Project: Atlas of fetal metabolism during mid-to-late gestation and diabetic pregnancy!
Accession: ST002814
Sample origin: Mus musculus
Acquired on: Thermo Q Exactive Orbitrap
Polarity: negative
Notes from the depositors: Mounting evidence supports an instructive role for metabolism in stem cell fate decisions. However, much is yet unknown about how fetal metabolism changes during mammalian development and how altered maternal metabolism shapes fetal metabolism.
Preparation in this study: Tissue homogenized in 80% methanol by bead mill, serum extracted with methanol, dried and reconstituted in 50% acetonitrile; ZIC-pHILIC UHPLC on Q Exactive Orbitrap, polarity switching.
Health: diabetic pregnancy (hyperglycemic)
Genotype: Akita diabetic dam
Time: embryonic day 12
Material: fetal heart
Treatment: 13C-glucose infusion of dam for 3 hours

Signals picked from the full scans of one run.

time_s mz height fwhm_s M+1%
373 141.0152 1.4e5 23 -
373 111.0183 1.4e5 26 -
373 327.1580 1.2e5 23 15
373 185.0051 1.0e5 23 -
373 264.0886 9.0e4 19 -
373 290.0671 4.7e4 26 -
373 224.9978 4.5e4 26 -
373 182.9735 2.8e4 160 -
373 294.0866 2.7e4 26 -
373 304.1002 2.6e4 23 -
373 224.0550 2.6e4 39 -
373 139.0360 2.3e4 16 -
373 263.0920 2.2e4 13 -
373 88.0024 2.1e4 71 -
373 194.0441 1.9e4 19 -
373 132.0650 1.7e4 23 -
373 180.5461 1.4e4 13 -
373 206.9875 1.4e4 13 -
373 254.0882 1.3e4 16 -
373 160.9478 1.2e4 45 -
373 193.0703 1.1e4 13 -
376 158.1170 1.5e5 23 8
376 181.0273 1.4e5 36 -
376 99.0435 1.2e5 26 -
376 262.1285 1.1e5 19 -
376 160.0962 6.5e4 23 -
376 383.2017 5.4e4 16 -
376 225.0366 5.4e4 16 -
376 184.9664 5.1e4 23 -
376 135.0390 4.8e4 26 -
376 83.0123 3.9e4 26 -
376 544.3061 3.2e4 13 -
376 178.1070 3.2e4 23 -
376 204.0864 3.2e4 19 -
376 381.2223 3.1e4 16 -
376 258.0736 2.9e4 26 -
376 135.0058 2.6e4 42 -
376 195.0734 2.6e4 13 -
376 383.1124 2.4e4 16 -
376 182.9798 2.2e4 36 -
376 356.1185 2.2e4 19 -
376 542.3265 2.0e4 13 -
376 246.9799 2.0e4 19 -
376 97.0256 1.9e4 19 -
376 263.0760 1.6e4 23 -
376 344.1312 1.6e4 13 -
376 411.1397 1.6e4 16 -
376 249.0968 1.4e4 19 -
379 135.0453 1.6e5 32 -
379 146.0230 1.3e5 29 -
379 73.0279 1.2e5 32 -
379 135.0325 8.0e4 32 -
379 203.1023 7.1e4 19 -
379 296.1336 6.6e4 19 -
379 157.0100 5.3e4 13 -
379 259.0422 4.5e4 13 -
379 182.9288 2.8e4 55 -
379 358.1250 2.7e4 32 -
379 206.1017 2.5e4 16 -
379 161.0551 1.9e4 26 -
379 78.9573 1.5e4 58 -
383 278.0552 1.4e5 16 -
383 293.0478 1.3e5 16 -
383 210.9999 8.7e4 23 -
383 372.1131 7.9e4 19 -
383 321.1119 5.7e4 16 -
383 346.1163 4.8e4 26 -
383 267.0240 4.7e4 13 -
383 406.1464 3.0e4 13 -
383 213.1846 1.0e4 16 -
386 323.0774 2.1e5 20 18
386 102.0544 2.0e5 32 -
386 303.0569 1.0e5 16 -
386 207.0283 6.5e4 36 -
386 322.0812 5.4e4 20 -
386 142.9156 4.6e4 17 -
386 140.9176 4.4e4 20 -
386 329.0976 3.6e4 16 -
386 456.1287 2.6e4 23 -
386 308.9937 2.5e4 16 -
386 326.0878 2.4e4 17 -
386 313.0766 1.4e4 13 -
389 146.0806 1.6e5 20 -
389 192.9869 1.2e5 16 -
389 178.0705 9.8e4 26 -
389 206.0081 9.7e4 51 -
389 96.9572 5.9e4 13 -
389 216.9526 5.4e4 16 -
389 194.9839 4.6e4 16 -
389 135.0351 4.4e4 32 -
389 135.0159 3.9e4 29 -
389 96.9641 3.7e4 19 -
389 407.1606 2.5e4 13 -
389 316.9796 2.1e4 23 -
392 162.8374 1.7e5 23 -
392 160.8403 1.5e5 23 -
392 406.1270 1.1e5 23 22
392 260.9791 1.1e5 19 -
392 258.9813 1.1e5 19 -
392 205.0362 9.2e4 19 -
392 80.9152 8.3e4 29 -
392 78.9173 7.8e4 29 -
392 411.0807 7.7e4 19 -
392 239.0024 6.6e4 26 -
392 164.8345 6.2e4 23 -
392 254.0321 6.2e4 13 -
392 214.9545 5.8e4 16 -
392 303.0006 5.5e4 19 -
392 256.0291 4.6e4 13 -
392 211.0821 3.7e4 19 -
392 110.9741 3.0e4 19 -
392 226.0376 2.6e4 20 -
392 327.0553 2.5e4 16 -
392 169.8324 2.3e4 16 -
392 96.9723 2.3e4 13 -
392 265.0011 2.2e4 19 -
392 304.9977 2.1e4 19 -
392 191.0332 1.3e4 23 -
396 139.9828 1.6e5 23 -
396 320.0911 1.5e5 29 -
396 201.0754 1.1e5 23 -
396 306.0115 1.0e5 22 -
396 282.1181 1.0e5 35 -
396 196.0635 9.9e4 26 -
396 150.8849 7.4e4 19 -
396 152.8820 7.1e4 22 -
396 135.0694 6.2e4 26 -
396 127.0244 5.8e4 19 -
396 132.8662 5.7e4 45 -
396 273.1002 5.5e4 16 -
396 219.0861 5.1e4 26 -
396 218.9395 5.0e4 19 -
396 361.9729 4.5e4 19 -
396 346.0695 4.2e4 19 -
396 330.0593 4.1e4 19 -
396 363.9698 3.9e4 19 -
396 154.9265 3.7e4 26 -
396 188.0662 3.6e4 13 -
396 220.9363 3.5e4 19 -
396 236.0762 3.4e4 42 -
396 330.9174 3.3e4 13 -
396 168.8346 3.1e4 29 -
396 98.9543 3.0e4 19 -
396 378.0952 2.8e4 16 -
396 283.0286 2.7e4 16 -
396 229.0703 2.6e4 125 -
396 210.8406 2.6e4 13 -
396 154.8790 2.6e4 19 -
396 216.0861 2.3e4 71 -
396 167.8351 2.2e4 16 -
396 138.8737 2.1e4 13 -
396 136.8758 2.0e4 13 -
396 108.9003 2.0e4 16 -
396 271.1177 1.7e4 26 -
399 208.9331 2.1e5 26 -
399 304.0145 1.4e5 26 -
399 317.1074 1.2e5 19 -
399 325.0931 1.1e5 22 22
399 347.1012 1.0e5 22 -
399 96.9935 6.5e4 19 -
399 96.9576 5.9e4 19 -
399 572.0772 5.5e4 19 -
399 348.0855 5.3e4 16 -
399 170.8317 4.5e4 29 -
399 96.9649 4.4e4 19 -
399 134.8633 3.8e4 39 -
399 417.1771 3.4e4 26 -
399 324.0966 3.1e4 22 -
399 96.9814 3.0e4 23 -
399 269.0145 2.9e4 19 -
399 286.9109 2.9e4 22 -
399 172.8284 2.7e4 22 -
399 360.0284 2.3e4 13 -
399 308.0082 2.3e4 16 -
399 365.9667 2.1e4 16 -
399 136.8612 1.7e4 35 -
402 320.0753 1.5e5 26 13
402 262.9947 1.5e5 19 -
402 260.9968 1.4e5 19 -
402 283.1126 1.4e5 19 24
402 345.1023 1.1e5 23 -
402 326.0633 1.1e5 16 -
402 133.0505 1.0e5 217 -
402 160.0598 1.0e5 23 -
402 253.1021 9.7e4 19 -
402 286.0687 8.6e4 23 -
402 256.1122 8.0e4 23 -
402 316.0789 7.4e4 19 -
402 338.0609 6.7e4 19 -
402 285.0442 4.9e4 19 -
402 373.0972 4.8e4 19 -
402 96.9426 4.0e4 26 -
402 104.9999 3.8e4 13 -
402 292.0889 3.7e4 13 -
402 328.0604 3.5e4 13 -
402 288.0658 3.4e4 13 -
402 287.0719 3.4e4 16 -
402 289.0784 3.1e4 13 -
402 378.0800 2.7e4 23 -
402 457.1429 2.5e4 19 -
402 322.0987 2.3e4 16 -
402 267.0169 2.1e4 13 -
402 255.1087 1.6e4 13 -
402 162.0180 1.6e4 29 -
405 201.8005 1.8e5 13 -
405 187.0903 1.5e5 26 -
405 288.9916 1.1e5 19 -
405 290.9896 1.1e5 19 -
405 290.0870 9.2e4 19 -
405 210.9302 8.8e4 29 -
405 136.8899 8.8e4 13 -
405 371.1346 8.5e4 16 -
405 192.0498 6.5e4 16 -
405 401.0918 6.3e4 19 -
405 184.0803 5.3e4 22 -
405 136.9719 4.9e4 16 -
405 195.0285 4.1e4 23 -
405 162.0665 3.3e4 13 -
405 377.1547 3.0e4 16 -
405 224.0610 2.7e4 13 -
405 74.9603 2.6e4 29 -
405 284.0989 2.0e4 16 -
408 176.0080 1.5e5 16 -
408 250.0492 1.3e5 19 -
408 300.1285 1.1e5 16 -
408 189.0865 8.1e4 16 -
408 321.0477 7.3e4 19 -
408 249.0459 7.0e4 19 -
408 216.0289 6.9e4 22 -
408 360.0855 6.0e4 26 -
408 324.1145 5.2e4 19 -
408 224.0113 4.9e4 16 -
408 216.0495 4.3e4 22 -
408 252.0656 3.4e4 13 -
408 244.0662 3.1e4 16 -
408 214.0474 3.0e4 23 -
408 217.0104 2.8e4 16 -
408 311.1070 2.7e4 16 -
408 182.9965 2.4e4 48 -
408 331.0702 2.2e4 19 -
408 321.0948 2.1e4 29 -
408 202.0821 2.0e4 16 -
408 274.1762 1.8e4 13 -
408 172.0389 1.6e4 13 -
408 214.0705 1.6e4 22 -
412 328.1234 1.1e5 19 -
412 189.0752 8.9e4 32 -
412 399.1295 6.3e4 16 28
412 485.2800 5.3e4 9 -
412 385.1141 4.7e4 13 -
412 72.0075 3.8e4 22 -
412 256.0484 3.4e4 26 -
412 214.9949 3.4e4 29 -
412 245.0553 3.1e4 13 -
412 198.0594 3.0e4 28 -
412 118.0637 3.0e4 16 -
412 344.0905 2.9e4 41 -
415 381.0704 1.9e5 22 10
415 239.0760 1.1e5 22 -
415 362.1011 8.3e4 38 -
415 272.0612 8.1e4 19 -
415 376.0645 3.6e4 19 -
415 375.1128 3.4e4 19 -
415 435.1343 2.8e4 16 -
415 413.1095 2.6e4 13 -
418 223.0486 1.9e5 28 -
418 218.0415 1.9e5 32 -
418 79.9554 1.8e5 10 -
418 179.0334 1.7e5 29 -
418 298.1130 1.5e5 19 21
418 218.0320 1.4e5 28 -
418 282.0501 9.7e4 16 -
418 231.0974 9.0e4 32 -
418 219.0352 8.4e4 22 -
418 272.9987 7.8e4 10 -
418 396.0167 7.8e4 19 -
418 585.1220 7.0e4 19 -
418 297.9712 6.5e4 13 -
418 220.0385 6.4e4 35 -
418 407.1324 5.9e4 13 -
418 369.1189 5.6e4 22 -
418 286.9767 5.3e4 10 -
418 304.1327 3.8e4 16 -
418 233.0291 3.4e4 13 -
418 327.0854 3.0e4 22 -
418 195.0801 3.0e4 16 -
418 139.0132 2.8e4 35 -
418 292.0712 2.6e4 19 -
421 190.0307 1.8e5 25 -
421 521.0309 1.7e5 16 -
421 337.0897 9.8e4 22 -
421 646.0456 9.7e4 13 -
421 771.0593 7.0e4 13 -
421 427.1244 6.2e4 31 -
421 397.1136 5.6e4 22 -
421 338.0931 5.4e4 19 -
421 896.0737 5.3e4 19 -
421 312.1053 5.1e4 13 -
421 383.0981 4.1e4 19 -
421 320.0641 3.7e4 13 -
421 282.0638 3.5e4 25 -
421 773.0548 2.2e4 19 -
421 164.9535 1.9e4 249 -
424 197.9739 3.4e4 19 -
424 198.0061 3.0e4 38 -
424 224.0550 3.0e4 19 -
424 633.1730 2.0e4 22 -
427 123.9960 1.9e5 28 -
427 124.0177 1.7e5 16 17
427 999.1060 1.6e5 19 -
427 374.0350 1.3e5 28 -
427 631.1373 1.1e5 22 -
427 756.1512 7.6e4 19 -
427 249.0316 7.6e4 19 -
427 182.9370 7.4e4 57 -
427 811.5849 6.4e4 16 76
427 318.0752 6.3e4 28 -
427 881.1625 5.0e4 22 -
427 125.9855 4.9e4 25 -
427 93.9710 3.6e4 22 -
427 205.0338 3.5e4 19 -
427 83.2321 1.8e4 13 -
430 506.1223 1.7e5 22 -
430 90.0453 1.2e5 12 -
430 250.0192 9.2e4 25 -
430 299.1000 8.8e4 19 -
430 226.0472 6.5e4 22 -
430 242.0786 4.5e4 19 -
430 78.9570 4.5e4 16 -
430 152.9941 4.1e4 16 -
430 160.0679 2.3e4 16 -
434 123.9972 1.8e5 19 -
434 193.0126 1.8e5 22 -
434 103.9973 1.1e5 228 -
434 207.9883 6.2e4 28 -
434 167.9956 5.2e4 22 -
434 201.0697 5.1e4 44 -
434 343.0802 4.7e4 34 -
434 329.1226 4.6e4 51 -
434 249.1250 4.6e4 16 -
434 81.9513 4.4e4 22 -
434 128.0059 3.7e4 19 -
434 209.0440 3.6e4 37 -
434 126.0388 3.5e4 16 -
434 113.0591 2.8e4 25 -
434 433.1304 2.6e4 22 -
434 182.0193 2.5e4 19 -
437 330.0750 1.8e5 38 21
437 175.0595 1.2e5 44 -
437 404.1113 9.9e4 25 -
437 370.1132 8.3e4 28 34
437 182.0646 7.1e4 31 -
437 440.0358 5.9e4 25 -
437 183.0282 5.8e4 25 -
437 211.0809 5.6e4 19 -
437 248.9748 5.2e4 25 -
437 312.0853 4.6e4 28 -
437 88.0296 4.5e4 22 -
437 215.0083 4.4e4 28 -
437 170.0443 4.3e4 59 -
437 209.0076 4.0e4 25 -
437 136.0502 3.1e4 12 -
437 166.0493 3.0e4 25 -
440 630.1178 2.0e5 19 -
440 146.0231 1.8e5 25 -
440 373.1235 1.7e5 28 27
440 336.0957 1.6e5 22 -
440 143.0333 1.6e5 47 -
440 755.1325 1.4e5 16 -
440 180.0286 1.3e5 28 -
440 309.0860 1.1e5 28 -
440 369.1095 9.7e4 25 -
440 182.9905 8.6e4 63 -
440 880.1462 8.5e4 16 -
440 387.1635 6.7e4 16 -
440 152.0425 4.6e4 13 -
440 313.1337 4.5e4 25 -
440 632.1137 4.4e4 16 -
440 145.1065 4.2e4 19 -
440 372.1278 4.0e4 25 -
440 136.0388 3.2e4 60 -
440 201.0390 3.2e4 50 -
440 202.0341 2.2e4 19 -
443 170.9953 2.0e5 88 -
443 310.1237 1.4e5 22 23
443 118.0394 1.3e5 28 -
443 145.0791 1.1e5 25 -
443 165.0096 1.0e5 12 -
443 90.0261 9.8e4 44 -
443 105.0362 8.4e4 31 -
443 432.1272 8.1e4 41 -
443 511.1585 8.0e4 12 -
443 636.1724 7.8e4 13 -
443 248.0708 7.4e4 28 -
443 436.1107 7.0e4 22 -
443 91.0295 6.4e4 37 -
443 115.0296 6.4e4 31 -
443 125.0163 6.1e4 22 -
443 203.0547 5.6e4 60 -
443 395.0784 5.5e4 19 -
